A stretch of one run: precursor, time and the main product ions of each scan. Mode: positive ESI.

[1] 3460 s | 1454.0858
mass | 389.3041 | 364.2597 | 339.2887 | 313.2752 | 279.2681 | 266.2844 | 185.0770 | 184.0730 | 124.9996 | 121.1011 | 93.0695
Int. | 705 | 192 | 558 | 45 | 136 | 63 | 84 | 999 | 51 | 62 | 47

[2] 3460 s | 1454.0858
mass | 974.8204 | 924.8278 | 752.6129 | 734.6202 | 702.6028 | 611.6309 | 561.5817 | 389.3554 | 364.2985
Int. | 127 | 118 | 999 | 41 | 296 | 89 | 53 | 153 | 270

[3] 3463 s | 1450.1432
mass | 748.7690 | 747.7670 | 746.7617 | 724.6471
Int. | 720 | 999 | 655 | 41

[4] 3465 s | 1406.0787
mass | 926.9209 | 925.9341 | 924.9993 | 704.6498 | 703.6590 | 702.6238 | 563.6489 | 562.6428 | 561.6007 | 366.2988 | 365.2941 | 364.3059 | 340.3676 | 339.3122
Int. | 287 | 241 | 94 | 538 | 999 | 604 | 74 | 134 | 92 | 45 | 198 | 366 | 106 | 144

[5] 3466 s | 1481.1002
mass | 1481.1212 | 1422.3464 | 1027.9730 | 944.7947 | 931.8540 | 930.8708 | 929.8074 | 918.7891 | 917.7136 | 779.7793 | 778.7679 | 777.7009 | 775.4131 | 761.7679 | 760.8374 | 749.8103 | 748.8312 | 747.7690 | 746.7306 | 735.8386 | 734.7902 | 733.7256 | 732.7403 | 722.6982 | 721.7766 | 720.7439 | 636.7828
Int. | 289 | 90 | 43 | 64 | 59 | 67 | 77 | 95 | 124 | 222 | 356 | 138 | 89 | 440 | 408 | 112 | 345 | 999 | 802 | 589 | 577 | 193 | 50 | 48 | 318 | 366 | 54

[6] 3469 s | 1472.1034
mass | 1411.0782 | 992.8655 | 770.7184 | 769.6722 | 748.7439 | 702.8072 | 629.6398
Int. | 76 | 193 | 726 | 105 | 48 | 164 | 999

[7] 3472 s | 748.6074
mass | 186.0338 | 185.0137 | 184.0315
Int. | 100 | 274 | 999

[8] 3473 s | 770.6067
mass | 711.5907 | 710.6238 | 629.6325 | 184.0079
Int. | 83 | 240 | 999 | 349

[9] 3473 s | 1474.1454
mass | 1413.0101 | 1333.3857 | 994.0131 | 993.1372 | 913.5447 | 912.7338 | 911.7383 | 871.7014 | 772.6813 | 771.6832 | 770.6324 | 769.0580 | 748.4651 | 746.5377 | 740.7311 | 718.6556 | 711.7917 | 703.7021 | 702.8856 | 631.7031 | 630.6586 | 629.6727 | 592.7943 | 561.6909 | 364.3569
Int. | 241 | 106 | 70 | 101 | 69 | 105 | 81 | 76 | 999 | 756 | 392 | 83 | 110 | 54 | 109 | 88 | 112 | 120 | 121 | 343 | 605 | 821 | 58 | 77 | 41

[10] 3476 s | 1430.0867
mass | 950.8801 | 728.6210 | 710.6918 | 702.6760 | 702.0594 | 587.6401 | 561.6163 | 390.3384 | 364.3164 | 339.3370
Int. | 455 | 999 | 41 | 559 | 56 | 138 | 93 | 380 | 187 | 177

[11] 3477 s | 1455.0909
mass | 976.9321 | 975.9951 | 754.7101 | 753.7985 | 752.7844 | 752.0406 | 728.6396 | 704.6904 | 703.6682 | 702.6707 | 613.6904 | 612.7939 | 587.7094 | 392.3787 | 390.3199 | 365.2934 | 364.3065 | 339.3435
Int. | 221 | 62 | 999 | 401 | 221 | 40 | 405 | 84 | 107 | 163 | 586 | 51 | 57 | 57 | 171 | 59 | 102 | 76

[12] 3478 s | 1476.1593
mass | 1432.2428 | 1417.2456 | 1057.8462 | 956.9952 | 927.5808 | 897.5621 | 822.5732 | 796.9309 | 773.6148 | 772.7157 | 771.7184 | 770.7720 | 758.7667 | 746.7333 | 744.8179 | 732.6609 | 730.5385 | 729.9206 | 717.8509 | 706.9509 | 704.5428 | 565.7522
Int. | 68 | 48 | 77 | 83 | 48 | 117 | 67 | 55 | 285 | 222 | 70 | 194 | 290 | 521 | 884 | 999 | 108 | 45 | 87 | 95 | 96 | 56

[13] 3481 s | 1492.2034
mass | 1434.3115 | 930.8160 | 929.8433 | 773.7555 | 772.7531 | 761.7729 | 760.7671 | 747.7379 | 746.7506
Int. | 49 | 85 | 74 | 46 | 49 | 136 | 152 | 892 | 999

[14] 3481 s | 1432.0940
mass | 952.9777 | 951.9810 | 950.9854 | 730.7042 | 729.7023 | 728.6393 | 711.8073 | 704.7622 | 703.6889 | 702.6653 | 589.7031 | 588.6964 | 587.7165 | 563.7435 | 562.7795 | 561.5774 | 392.3966 | 391.3625 | 390.3430 | 365.3361 | 364.3253 | 340.3268 | 339.3369
Int. | 422 | 365 | 116 | 606 | 999 | 763 | 53 | 486 | 674 | 312 | 87 | 116 | 124 | 286 | 73 | 73 | 72 | 285 | 476 | 123 | 228 | 113 | 223

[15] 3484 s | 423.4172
mass | 369.4555 | 349.4147
Int. | 999 | 130

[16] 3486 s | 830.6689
mass | 813.8408 | 812.9470 | 812.1807 | 803.5782 | 795.0658 | 787.5920 | 774.5336 | 772.7510 | 771.6722 | 770.7845 | 757.6544 | 689.7516 | 668.7812 | 645.6788 | 631.7631 | 630.8385 | 629.8877 | 490.5718 | 184.0039
Int. | 84 | 214 | 89 | 58 | 88 | 82 | 46 | 221 | 639 | 77 | 47 | 223 | 58 | 836 | 999 | 68 | 76 | 47 | 529

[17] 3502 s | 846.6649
mass | 788.7409 | 787.6902 | 786.9372 | 705.7067 | 661.7251 | 183.9874
Int. | 999 | 472 | 63 | 130 | 177 | 219

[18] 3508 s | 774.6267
mass | 731.4984 | 633.5206 | 186.0775 | 185.0767 | 184.0731 | 164.0083
Int. | 185 | 95 | 57 | 172 | 999 | 76

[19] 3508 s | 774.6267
mass | 731.6287 | 651.6784 | 633.6725 | 414.3559 | 185.0205 | 184.0547
Int. | 999 | 84 | 155 | 82 | 131 | 667

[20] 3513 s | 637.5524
mass | 619.6394 | 581.3457 | 311.2111 | 307.2798 | 305.2973 | 289.3216
Int. | 259 | 206 | 69 | 999 | 65 | 42

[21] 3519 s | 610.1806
mass | 415.0363 | 400.9840 | 355.0695 | 299.0613 | 285.0095 | 281.0510 | 266.9988 | 239.0949 | 221.0843 | 149.0448 | 147.0655
Int. | 99 | 144 | 999 | 118 | 179 | 195 | 113 | 90 | 300 | 130 | 50

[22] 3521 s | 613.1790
mass | 418.0349 | 417.0339 | 403.9824 | 402.9815 | 358.0676 | 357.0674 | 356.0702 | 355.0695 | 301.0592 | 300.0618 | 299.0615 | 288.0063 | 287.0067 | 286.0098 | 285.0095 | 284.0479 | 283.0480 | 282.0512 | 281.0507 | 268.9955 | 267.9984 | 266.9988 | 239.0948 | 223.0804 | 222.0845 | 221.0842 | 149.0447 | 147.0654
Int. | 136 | 99 | 183 | 140 | 922 | 999 | 817 | 442 | 102 | 104 | 93 | 78 | 174 | 156 | 176 | 79 | 155 | 141 | 151 | 111 | 106 | 112 | 117 | 203 | 239 | 378 | 238 | 80

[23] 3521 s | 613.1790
mass | 580.1918 | 579.1404 | 373.1030 | 358.0589 | 357.0891 | 356.1303 | 355.1288 | 283.0368 | 221.0570
Int. | 77 | 49 | 50 | 655 | 999 | 665 | 431 | 45 | 44

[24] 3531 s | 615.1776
mass | 420.0344 | 405.9785 | 404.9802 | 403.9818 | 360.0656 | 359.0645 | 358.0676 | 357.0672 | 356.0699 | 355.0695 | 302.0594 | 301.0591 | 300.0623 | 289.0032 | 288.0066 | 287.0063 | 286.0096 | 284.0486 | 283.0482 | 282.0521 | 268.9959 | 224.0817 | 223.0807 | 222.0848 | 221.0842 | 151.0413 | 149.0445 | 147.0653
Int. | 92 | 126 | 164 | 158 | 436 | 668 | 999 | 781 | 274 | 115 | 108 | 150 | 94 | 162 | 223 | 287 | 107 | 164 | 197 | 109 | 208 | 159 | 390 | 214 | 264 | 171 | 222 | 91

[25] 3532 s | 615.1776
mass | 598.2246 | 582.2372 | 581.2452 | 375.1708 | 374.1617 | 373.1544 | 360.1260 | 359.1378 | 358.1521 | 357.1592 | 356.1902 | 355.1599 | 284.0746 | 283.0774 | 223.1053
Int. | 45 | 94 | 57 | 54 | 53 | 52 | 404 | 787 | 999 | 953 | 317 | 149 | 42 | 58 | 44

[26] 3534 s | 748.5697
mass | 607.7008 | 606.7409 | 605.6947 | 184.0494
Int. | 999 | 140 | 93 | 103

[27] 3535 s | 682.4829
mass | 667.2101 | 666.4310 | 665.4542 | 618.6390 | 601.6490 | 558.9021 | 556.6321 | 541.7427 | 537.6401 | 520.5735 | 502.5285 | 423.2836 | 411.9388 | 402.3672 | 297.3480 | 283.3163 | 270.2695
Int. | 57 | 67 | 999 | 51 | 40 | 42 | 40 | 46 | 48 | 55 | 50 | 68 | 71 | 50 | 117 | 103 | 44

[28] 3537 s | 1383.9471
mass | 1363.3918 | 1341.2330 | 1325.5603 | 1227.4652 | 1107.2250 | 937.8085 | 883.8358 | 818.8837 | 815.3927 | 811.6010 | 792.3182 | 721.4382
Int. | 999 | 431 | 298 | 256 | 228 | 544 | 223 | 214 | 657 | 187 | 389 | 725

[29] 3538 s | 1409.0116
mass | 1392.2400 | 1391.2919 | 1373.8965 | 1373.2924 | 1347.8114 | 1080.1321 | 984.6914 | 912.0225 | 837.8496 | 814.6746 | 810.6095 | 803.7657 | 784.4396 | 747.6741 | 737.7501 | 613.1720 | 605.6390
Int. | 162 | 310 | 119 | 182 | 999 | 52 | 314 | 77 | 418 | 362 | 185 | 64 | 357 | 578 | 199 | 150 | 436

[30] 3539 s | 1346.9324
mass | 1329.5951 | 1318.9032 | 1281.1262 | 1268.9954 | 1201.8156 | 1176.7332 | 1161.7806 | 946.9098 | 912.0972 | 813.5450 | 811.3236 | 810.6091 | 725.8003 | 679.5900 | 552.4119
Int. | 497 | 230 | 636 | 901 | 528 | 791 | 351 | 143 | 407 | 668 | 999 | 333 | 527 | 595 | 359

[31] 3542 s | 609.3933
mass | 577.0889 | 553.4031 | 552.4049 | 497.3428 | 371.1386 | 355.0933 | 281.0565 | 221.0375
Int. | 42 | 565 | 150 | 48 | 43 | 999 | 45 | 46

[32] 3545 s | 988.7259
mass | 972.0735 | 970.9266 | 970.2454 | 961.0633 | 952.7217 | 930.8000 | 928.9500 | 927.6650 | 916.0436 | 826.7785 | 808.5641 | 769.7499 | 759.8875 | 664.6153 | 663.6351 | 662.8595 | 646.8793 | 413.4341 | 362.2808 | 359.2620 | 292.2070 | 279.3264
Int. | 55 | 999 | 90 | 52 | 99 | 46 | 111 | 49 | 60 | 101 | 75 | 63 | 41 | 100 | 81 | 106 | 131 | 51 | 63 | 55 | 54 | 84

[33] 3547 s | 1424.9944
mass | 1408.6067 | 1393.6509 | 1390.5337 | 1367.5564 | 1366.8802 | 1363.4479 | 1306.0986 | 1216.8455 | 1088.1051 | 1000.9791 | 967.9733 | 890.0188 | 879.7032 | 865.6940 | 833.7662 | 820.8279 | 811.6729 | 810.5704 | 807.9235 | 790.0114 | 769.7828 | 764.8458 | 761.7078 | 746.8406 | 590.7577 | 572.5554 | 389.1648 | 364.3256
Int. | 449 | 75 | 212 | 286 | 112 | 141 | 557 | 101 | 188 | 138 | 129 | 204 | 74 | 260 | 171 | 198 | 999 | 385 | 326 | 550 | 134 | 279 | 198 | 324 | 116 | 180 | 131 | 453

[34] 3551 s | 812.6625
mass | 753.5255 | 752.6381 | 751.9260 | 629.6116 | 628.6343 | 627.6413 | 183.9862
Int. | 380 | 999 | 142 | 58 | 156 | 47 | 142

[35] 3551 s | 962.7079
mass | 922.3707 | 762.7079 | 761.6673 | 730.3896 | 705.8560 | 423.8645 | 399.4783 | 383.8466 | 352.1307 | 268.7480 | 184.0734 | 149.9452 | 97.0651
Int. | 446 | 468 | 522 | 510 | 450 | 494 | 402 | 476 | 999 | 400 | 618 | 401 | 424

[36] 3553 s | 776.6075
mass | 758.7376 | 733.6761 | 732.7164 | 653.6977 | 635.7364 | 634.7538 | 591.6964 | 577.6646 | 414.3667 | 392.3668 | 390.3501 | 385.3515 | 185.0491 | 184.0431
Int. | 132 | 928 | 188 | 75 | 345 | 87 | 484 | 121 | 61 | 856 | 65 | 282 | 62 | 999

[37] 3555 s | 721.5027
mass | 580.6758 | 184.9903 | 184.0075
Int. | 146 | 137 | 999

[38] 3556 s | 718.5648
mass | 700.6309 | 699.6371 | 577.6234 | 394.3053 | 393.3096 | 392.3191 | 380.2922 | 379.2916 | 378.3351 | 366.3060 | 365.2891 | 364.2797 | 341.3120 | 340.3122 | 339.3177 | 326.3214 | 184.0152
Int. | 273 | 191 | 385 | 124 | 264 | 188 | 431 | 999 | 787 | 42 | 111 | 94 | 102 | 271 | 191 | 65 | 529

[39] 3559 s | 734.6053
mass | 636.6313 | 593.6245 | 183.9976
Int. | 61 | 260 | 999

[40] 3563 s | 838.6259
mass | 779.6209 | 778.6532 | 777.6736 | 655.6397 | 654.6331 | 653.6221 | 183.9929
Int. | 911 | 894 | 74 | 136 | 139 | 518 | 999

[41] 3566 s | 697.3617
mass | 680.3081 | 340.0905 | 323.3582 | 305.3522
Int. | 613 | 284 | 999 | 173

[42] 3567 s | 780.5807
mass | 762.6573 | 761.7028 | 736.6166 | 721.5772 | 639.6562 | 422.3423 | 421.3627 | 420.3652 | 418.3546 | 394.3197 | 393.3296 | 392.3504 | 391.3937 | 390.3181 | 389.3378 | 388.3235 | 387.3343 | 363.3459
Int. | 301 | 184 | 65 | 303 | 999 | 74 | 165 | 117 | 380 | 367 | 940 | 765 | 82 | 193 | 161 | 335 | 200 | 83

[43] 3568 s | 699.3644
mass | 682.4301 | 681.7698 | 680.8488 | 679.6155 | 341.9950 | 340.9983 | 340.0270 | 325.3293 | 324.3286 | 323.3181 | 305.3809 | 294.3592 | 280.2841
Int. | 918 | 430 | 175 | 40 | 268 | 102 | 243 | 679 | 587 | 999 | 219 | 67 | 118

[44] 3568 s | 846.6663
mass | 803.7795 | 788.7575 | 787.6976 | 705.7112 | 661.7746 | 661.0551 | 184.0190
Int. | 53 | 104 | 217 | 470 | 999 | 53 | 53

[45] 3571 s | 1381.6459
mass | 1364.1895 | 1363.3348 | 1337.2100 | 1336.2542 | 1327.0547 | 1321.9753 | 1223.1318 | 1128.5970 | 1059.3049 | 1015.9895 | 1015.0071 | 1013.8954 | 952.0728 | 837.7267 | 816.8591 | 815.8268 | 814.7969 | 801.4567 | 788.8817 | 786.7108 | 775.7986 | 773.6719 | 768.8843 | 761.7502 | 756.8268 | 632.8047 | 567.7684 | 516.7144
Int. | 115 | 69 | 50 | 94 | 51 | 96 | 76 | 60 | 58 | 209 | 53 | 81 | 69 | 119 | 110 | 377 | 999 | 54 | 52 | 146 | 53 | 71 | 118 | 109 | 117 | 54 | 120 | 56

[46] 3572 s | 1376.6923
mass | 1359.3767 | 1358.1334 | 1343.1012 | 1333.2264 | 1263.2214 | 1250.0531 | 1222.4010 | 1185.6383 | 1094.6163 | 1037.0403 | 1018.1418 | 1014.5549 | 990.8877 | 872.6503 | 870.0646 | 850.8092 | 845.5923 | 839.6652 | 836.7125 | 811.8429 | 810.6837 | 809.7274 | 798.7480 | 784.9490 | 783.8348 | 752.5176 | 717.6230 | 673.6195
Int. | 999 | 434 | 390 | 363 | 673 | 343 | 796 | 556 | 741 | 421 | 350 | 774 | 839 | 530 | 777 | 653 | 350 | 537 | 332 | 443 | 527 | 474 | 710 | 511 | 434 | 475 | 431 | 410

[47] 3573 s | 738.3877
mass | 695.6411 | 597.6450 | 400.3250 | 378.3338 | 295.3435 | 294.3313
Int. | 999 | 46 | 59 | 119 | 187 | 167

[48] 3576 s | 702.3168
mass | 684.6199 | 364.3263 | 339.3352
Int. | 142 | 999 | 267

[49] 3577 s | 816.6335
mass | 773.5941 | 757.6078 | 185.9940 | 184.9660 | 183.9955
Int. | 56 | 117 | 98 | 240 | 999

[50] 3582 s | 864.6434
mass | 805.6066 | 804.6291 | 782.6396 | 681.6215 | 680.6408 | 679.6555 | 183.9843
Int. | 246 | 226 | 302 | 71 | 43 | 126 | 999

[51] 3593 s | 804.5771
mass | 786.7255 | 785.7452 | 761.6621 | 760.6484 | 680.7473 | 662.7365 | 619.7639 | 605.6578 | 446.3871 | 418.3455 | 413.3685 | 392.3001 | 387.4162 | 184.9872 | 183.9904
Int. | 172 | 114 | 153 | 357 | 65 | 62 | 52 | 582 | 175 | 196 | 62 | 116 | 58 | 107 | 999

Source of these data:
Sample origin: Homo sapiens
Acquired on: LTQ Orbitrap Velos
Preparation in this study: MPLEx chloroform/methanol extraction; lipid (organic) phase dried and analysed by LC-MS/MS in positive mode on an LTQ Orbitrap Velos.
This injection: time: 7 hours; treatment: MERS-CoV delta35 mutant infection; method: lipidomics, positive mode; material: Calu-3 2B4 cells
Title: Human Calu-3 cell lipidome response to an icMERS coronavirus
